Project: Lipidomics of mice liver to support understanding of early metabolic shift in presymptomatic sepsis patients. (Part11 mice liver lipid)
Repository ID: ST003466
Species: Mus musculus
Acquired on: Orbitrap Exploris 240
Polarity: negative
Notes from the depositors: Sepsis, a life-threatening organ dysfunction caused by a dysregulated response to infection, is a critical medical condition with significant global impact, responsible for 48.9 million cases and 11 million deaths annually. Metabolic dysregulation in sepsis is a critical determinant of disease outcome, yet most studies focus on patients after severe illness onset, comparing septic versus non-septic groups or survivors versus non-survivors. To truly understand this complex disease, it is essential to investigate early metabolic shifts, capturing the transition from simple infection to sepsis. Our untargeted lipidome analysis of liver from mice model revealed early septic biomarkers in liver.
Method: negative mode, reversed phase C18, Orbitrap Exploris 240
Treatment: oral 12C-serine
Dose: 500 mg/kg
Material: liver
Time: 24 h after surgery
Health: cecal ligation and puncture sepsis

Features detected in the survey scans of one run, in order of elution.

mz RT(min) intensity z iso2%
858.460 5.69 6.8e4 - -
1115.419 5.69 6.6e4 - -
743.138 5.71 1.8e5 1 -
306.937 5.71 1.6e5 - -
491.359 5.71 1.6e5 1 -
958.436 5.71 1.5e5 1 -
896.467 5.71 1.2e5 1 79
934.437 5.71 1.1e5 - -
258.952 5.71 8.6e4 - -
949.489 5.71 7.7e4 - -
950.492 5.71 7.5e4 - -
440.910 5.71 6.6e4 - -
810.508 5.72 2.3e5 1 -
890.450 5.72 2.1e5 1 -
1022.489 5.72 1.1e5 - -
969.491 5.72 1.0e5 1 -
494.106 5.72 1.0e5 - -
954.503 5.72 9.5e4 1 -
263.889 5.72 8.9e4 - -
814.516 5.72 8.5e4 1 -
931.485 5.72 8.2e4 - -
867.454 5.72 8.2e4 - -
892.531 5.73 2.5e5 1 16
963.476 5.73 2.4e5 - -
261.892 5.73 1.4e5 - -
504.135 5.73 9.6e4 - -
829.115 5.74 1.9e5 1 38
904.485 5.74 7.5e4 1 -
864.163 5.74 7.3e4 1 -
255.822 5.75 1.5e5 - -
842.514 5.75 1.3e5 1 -
223.840 5.75 7.3e4 - -
916.531 5.76 7.4e4 - -
221.842 5.78 3.4e5 - -
205.840 5.78 2.5e5 - -
808.513 5.82 3.6e5 1 -
893.155 5.82 2.4e5 1 68
1009.124 5.82 1.9e5 1 70
1007.148 5.82 1.0e5 1 -
733.549 5.83 1.9e5 1 -
803.106 5.83 9.1e4 1 71
769.148 5.86 2.2e5 1 41
927.522 5.89 1.5e5 1 -
836.544 5.90 2.7e5 1 16
758.497 5.91 2.6e5 1 -
878.032 5.91 1.2e5 - -
303.939 5.91 7.8e4 - -
769.502 5.91 7.6e4 1 -
203.978 5.93 7.6e4 - -
988.463 5.94 1.3e5 - -
921.483 5.94 9.0e4 - -
1004.443 5.94 8.8e4 - -
982.513 5.94 8.8e4 1 -
952.491 5.94 8.6e4 1 -
1014.464 5.94 8.0e4 - -
297.003 5.94 7.5e4 - -
271.921 5.94 7.1e4 - -
987.478 5.94 6.8e4 - -
936.459 5.94 6.6e4 - -
1004.508 5.95 1.6e5 1 -
1128.447 5.95 1.4e5 - -
465.247 5.95 1.2e5 - -
885.515 5.95 1.1e5 1 -
879.034 5.95 9.9e4 - -
208.977 5.95 8.2e4 - -
1056.451 5.95 7.7e4 1 -
347.020 5.95 7.7e4 - -
212.947 5.95 7.2e4 - -
948.480 5.95 6.5e4 - -
858.502 5.96 2.7e5 - -
806.135 5.96 2.2e5 1 52
1060.459 5.96 1.7e5 1 -
817.534 5.96 1.7e5 1 -
880.031 5.96 1.3e5 1 -
926.490 5.96 1.2e5 1 -
962.520 5.96 1.1e5 1 -
1196.435 5.96 9.5e4 1 -
888.061 5.96 8.2e4 1 50
1020.480 5.96 6.9e4 1 -
937.467 5.96 6.8e4 - -
942.472 5.96 6.7e4 1 -
366.911 5.96 6.5e4 - -
852.506 5.97 2.5e5 1 -
1066.477 5.97 2.5e5 1 20
920.478 5.97 1.4e5 - -
914.525 5.97 1.3e5 1 -
313.054 5.97 1.2e5 - -
884.499 5.97 9.5e4 - -
1134.466 5.97 9.1e4 - -
1082.450 5.97 7.6e4 1 -
1015.474 5.97 6.7e4 - -
1118.419 5.97 6.7e4 - -
1129.452 5.98 8.2e4 - -
860.497 5.98 7.8e4 - -
535.288 5.98 7.5e4 - -
204.974 5.99 2.4e5 - -
254.957 5.99 1.7e5 - -
222.028 5.99 7.4e4 - -
608.331 6.00 1.1e5 - -
565.281 6.01 1.3e5 - -
246.965 6.01 7.8e4 - -
258.952 6.01 6.5e4 - -
271.007 6.02 1.8e5 - -
491.359 6.02 1.2e5 - -
900.575 6.02 1.1e5 - -
495.244 6.02 6.9e4 - -
603.485 6.02 6.5e4 - -
252.997 6.03 2.5e5 - -
828.562 6.03 1.6e5 - -
981.521 6.03 1.5e5 - -
922.480 6.03 1.3e5 1 -
507.294 6.03 7.8e4 - -
318.023 6.03 7.0e4 - -
867.550 6.03 6.8e4 - -
854.495 6.05 3.3e5 1 -
916.465 6.05 2.2e5 1 -
1048.505 6.05 1.6e5 1 -
986.533 6.05 1.5e5 1 -
984.452 6.05 1.1e5 1 -
902.522 6.05 9.2e4 - -
211.949 6.05 8.5e4 - -
342.051 6.05 7.3e4 - -
222.985 6.05 7.2e4 - -
239.903 6.05 6.7e4 - -
954.502 6.06 2.3e5 1 -
228.960 6.06 2.2e5 - -
814.515 6.06 1.5e5 - -
602.482 6.06 1.4e5 - -
841.535 6.06 1.3e5 - -
720.150 6.06 1.2e5 - -
229.874 6.06 1.2e5 - -
842.533 6.06 1.1e5 - -
543.224 6.06 9.5e4 - -
876.506 6.06 8.9e4 - -
1090.477 6.06 8.4e4 - -
1084.459 6.06 7.9e4 - -
844.465 6.06 7.8e4 - -
611.133 6.07 3.3e5 1 36
746.168 6.07 1.7e5 1 -
1022.490 6.07 1.7e5 1 -
593.122 6.07 1.6e5 1 29
840.530 6.07 1.4e5 - -
719.149 6.07 1.3e5 - -
908.514 6.07 1.1e5 1 56
970.489 6.07 7.9e4 - -
934.522 6.07 7.7e4 - -
1116.490 6.07 7.4e4 1 -
845.146 6.08 3.2e5 1 58
980.517 6.08 2.7e5 - -
960.519 6.08 1.4e5 1 -
203.082 6.08 1.3e5 - -
901.578 6.08 8.3e4 - -
721.147 6.09 1.3e5 1 -
817.151 6.09 8.1e4 1 -
1016.472 6.09 7.5e4 - -
524.850 6.09 7.3e4 - -
865.072 6.09 6.4e4 - -
777.507 6.10 2.7e5 1 -
1017.085 6.10 2.2e5 - -
201.071 6.10 1.1e5 - -
938.525 6.10 7.6e4 - -
815.519 6.10 7.3e4 - -
1038.474 6.10 6.4e4 - -
971.100 6.11 3.4e5 - -
1019.084 6.11 1.6e5 - -
1026.115 6.11 1.3e5 - -
820.513 6.11 1.3e5 1 -
934.437 6.11 1.1e5 - -
1103.141 6.11 1.0e5 1 83
965.188 6.11 8.9e4 1 -
989.108 6.11 8.4e4 - -
902.215 6.11 8.0e4 - -
241.056 6.12 3.2e5 - -
804.480 6.12 2.9e5 1 16
224.027 6.12 2.1e5 - -
989.209 6.12 1.8e5 1 -
225.025 6.12 1.6e5 - -
297.047 6.12 1.6e5 - -
203.074 6.12 1.6e5 - -
862.558 6.12 1.3e5 1 -
1003.093 6.12 1.2e5 - -
1002.092 6.12 1.1e5 - -
963.068 6.12 1.1e5 - -
961.139 6.12 8.3e4 - -
1002.428 6.12 7.1e4 - -
931.133 6.12 7.0e4 1 -
911.195 6.12 6.7e4 - -
921.180 6.13 3.1e5 1 41
903.211 6.13 2.4e5 1 70
203.087 6.13 2.3e5 - -
387.097 6.13 1.8e5 1 -
866.450 6.13 1.7e5 1 -
686.476 6.13 1.6e5 1 -
963.191 6.13 1.3e5 - -
1005.093 6.13 1.2e5 1 59
1039.208 6.13 1.1e5 1 -
927.520 6.13 9.6e4 - -
923.104 6.13 7.7e4 - -
912.194 6.13 7.5e4 1 -
991.189 6.14 2.9e5 1 53
1018.084 6.14 2.6e5 - -
919.183 6.14 2.6e5 1 -
876.575 6.14 2.2e5 1 -
1015.165 6.14 2.2e5 1 62
955.079 6.14 1.3e5 - -
1020.082 6.14 1.2e5 - -
872.468 6.14 1.1e5 - -
1027.115 6.14 9.1e4 1 -
960.148 6.14 8.8e4 - -
964.110 6.14 8.5e4 1 -
813.489 6.14 7.1e4 - -
592.837 6.14 6.8e4 - -
1016.088 6.15 2.5e5 - -
979.076 6.15 1.9e5 1 74
994.047 6.15 1.9e5 1 96
972.098 6.15 1.7e5 1 -
992.049 6.15 1.3e5 1 -
1004.093 6.15 9.7e4 - -
954.078 6.15 8.8e4 - -
991.108 6.15 8.0e4 - -
990.110 6.15 8.0e4 - -
644.850 6.15 7.7e4 - -
995.178 6.15 7.6e4 - -
828.480 6.16 9.6e4 - -
964.191 6.16 8.2e4 - -
962.144 6.16 7.7e4 - -
368.889 6.16 6.9e4 - -
890.449 6.16 6.9e4 - -
895.154 6.18 6.6e4 - -
769.149 6.24 9.4e4 1 -
771.146 6.25 1.1e5 1 85
810.035 6.26 1.9e5 1 54
808.037 6.26 1.4e5 - -
808.513 6.27 2.8e5 1 -
753.541 6.27 8.2e4 - -
849.123 6.27 7.9e4 1 -
318.023 6.27 7.1e4 - -
1128.449 6.27 6.7e4 - -
828.095 6.28 2.0e5 - -
611.132 6.28 1.9e5 1 47
809.038 6.28 1.3e5 - -
830.093 6.28 1.2e5 - -
742.155 6.28 1.0e5 1 50
201.071 6.28 9.9e4 - -
886.513 6.28 8.0e4 - -
203.978 6.28 7.7e4 - -
300.003 6.28 6.8e4 - -
212.946 6.28 6.6e4 - -
1016.475 6.28 6.5e4 - -
521.082 6.29 3.2e5 1 33
884.517 6.29 2.4e5 - -
607.328 6.29 2.2e5 1 -
1030.522 6.29 1.3e5 1 35
755.174 6.29 1.2e5 - -
756.174 6.29 1.2e5 1 -
1093.496 6.29 1.2e5 1 -
968.486 6.29 1.0e5 1 -
639.127 6.29 9.0e4 - -
1030.459 6.29 6.9e4 1 -
878.522 6.31 2.4e5 1 24
817.157 6.31 2.4e5 - -
771.518 6.31 2.2e5 1 -
946.492 6.31 1.5e5 1 36
910.521 6.31 1.4e5 1 34
1086.476 6.31 1.3e5 1 42
940.538 6.31 1.3e5 1 40
952.504 6.31 1.3e5 1 -
465.247 6.31 1.1e5 - -
768.188 6.31 8.7e4 1 -
1008.527 6.31 8.2e4 1 -
939.522 6.31 7.9e4 - -
347.020 6.31 6.9e4 - -
885.552 6.32 1.8e5 1 -
843.549 6.32 1.7e5 1 -
829.095 6.32 1.6e5 - -
727.107 6.32 1.4e5 1 -
687.169 6.32 1.3e5 - -
1014.478 6.32 1.3e5 1 -
1082.463 6.32 9.1e4 1 51
934.129 6.32 8.3e4 - -
1160.480 6.32 8.1e4 - -
960.537 6.32 8.0e4 - -
931.148 6.32 7.4e4 - -
748.491 6.33 3.9e5 1 17
818.158 6.33 2.1e5 1 46
812.545 6.33 2.1e5 1 -
1092.493 6.33 2.0e5 - -
893.156 6.33 1.1e5 - -
1154.462 6.33 1.1e5 - -
1041.487 6.33 8.7e4 1 -
932.148 6.33 8.7e4 - -
1222.449 6.33 6.9e4 - -
225.002 6.33 6.8e4 - -
962.474 6.33 6.8e4 - -
894.156 6.34 1.1e5 1 44
978.506 6.34 1.0e5 1 -
257.955 6.34 8.1e4 - -
495.244 6.34 6.5e4 - -
261.892 6.35 1.1e5 - -
211.949 6.35 9.5e4 - -
271.921 6.35 7.1e4 - -
935.127 6.35 6.9e4 1 -
784.513 6.36 1.0e5 - -
933.127 6.36 8.9e4 - -
848.467 6.37 1.0e5 1 -
780.479 6.38 3.3e5 1 -
842.449 6.38 1.8e5 1 -
910.436 6.38 1.2e5 1 -
255.822 6.40 1.3e5 - -
257.819 6.41 1.4e5 - -
548.186 6.41 7.6e4 - -
546.188 6.41 6.5e4 1 -
205.840 6.47 2.4e5 - -
207.837 6.47 2.4e5 - -
229.920 6.47 1.2e5 - -
231.917 6.47 8.5e4 - -
494.105 6.48 1.0e5 - -
830.494 6.49 2.8e5 1 -
892.464 6.49 1.7e5 - -
898.479 6.49 1.3e5 1 -
960.452 6.49 1.2e5 1 -
773.533 6.50 3.4e5 1 -
812.522 6.50 1.5e5 2 -
843.149 6.50 1.3e5 1 -
816.070 6.50 1.2e5 - -
842.147 6.50 9.7e4 - -
841.070 6.50 8.4e4 - -
554.869 6.50 7.5e4 - -
876.574 6.51 2.7e5 1 -
849.124 6.51 2.5e5 1 52
868.047 6.51 2.1e5 1 79
203.074 6.51 1.7e5 - -
872.466 6.51 1.4e5 - -
201.071 6.51 1.3e5 - -
820.463 6.51 9.9e4 1 -
259.934 6.51 7.6e4 - -
553.232 6.51 7.3e4 - -
826.101 6.51 7.1e4 - -
734.484 6.51 6.9e4 - -
203.087 6.52 2.9e5 - -
771.146 6.52 2.8e5 1 71
804.479 6.52 2.8e5 1 -
774.503 6.52 2.6e5 1 -
866.449 6.52 2.1e5 1 -
742.155 6.52 1.7e5 1 68
522.083 6.52 1.2e5 - -
847.533 6.52 8.6e4 - -
783.060 6.52 7.1e4 - -
305.917 6.52 6.4e4 - -
773.069 6.54 3.8e5 1 76
730.178 6.54 3.2e5 1 34
753.506 6.54 1.8e5 1 -
878.076 6.54 1.8e5 1 58
838.559 6.54 1.7e5 1 -
754.176 6.54 1.6e5 - -
796.512 6.54 1.5e5 1 -
934.436 6.54 1.1e5 - -
768.187 6.54 8.7e4 - -
857.056 6.54 8.1e4 - -
813.193 6.54 7.0e4 3 -
858.503 6.54 7.0e4 - -
867.126 6.54 7.0e4 3 -
661.109 6.55 1.7e5 1 -
733.480 6.55 1.5e5 - -
808.533 6.55 1.2e5 - -
523.081 6.55 7.3e4 - -
467.189 6.55 6.5e4 - -
521.082 6.56 2.7e5 - -
555.229 6.56 1.0e5 - -
567.088 6.56 9.7e4 - -
1060.459 6.56 7.8e4 - -
930.502 6.57 2.2e5 1 -
936.518 6.57 1.3e5 - -
792.514 6.57 6.4e4 - -
868.532 6.58 4.0e5 1 -
998.490 6.58 1.5e5 - -
592.194 6.58 1.4e5 - -
1066.478 6.58 1.3e5 - -
856.532 6.58 1.1e5 - -
418.894 6.58 1.1e5 - -
356.923 6.58 9.2e4 - -
322.887 6.58 7.8e4 - -
334.939 6.58 7.0e4 - -
571.192 6.59 2.3e5 - -
590.196 6.59 1.5e5 - -
544.194 6.59 1.2e5 - -
274.960 6.59 1.1e5 - -
246.852 6.59 1.1e5 - -
624.205 6.59 9.8e4 - -
852.506 6.59 8.9e4 1 -
552.182 6.59 8.2e4 - -
498.848 6.59 7.0e4 - -
514.893 6.59 6.4e4 - -
551.186 6.60 2.1e5 - -
790.513 6.60 1.5e5 1 -
294.885 6.60 1.4e5 - -
316.887 6.60 8.8e4 - -
246.965 6.60 8.7e4 - -
440.910 6.60 8.0e4 - -
486.882 6.60 7.7e4 - -
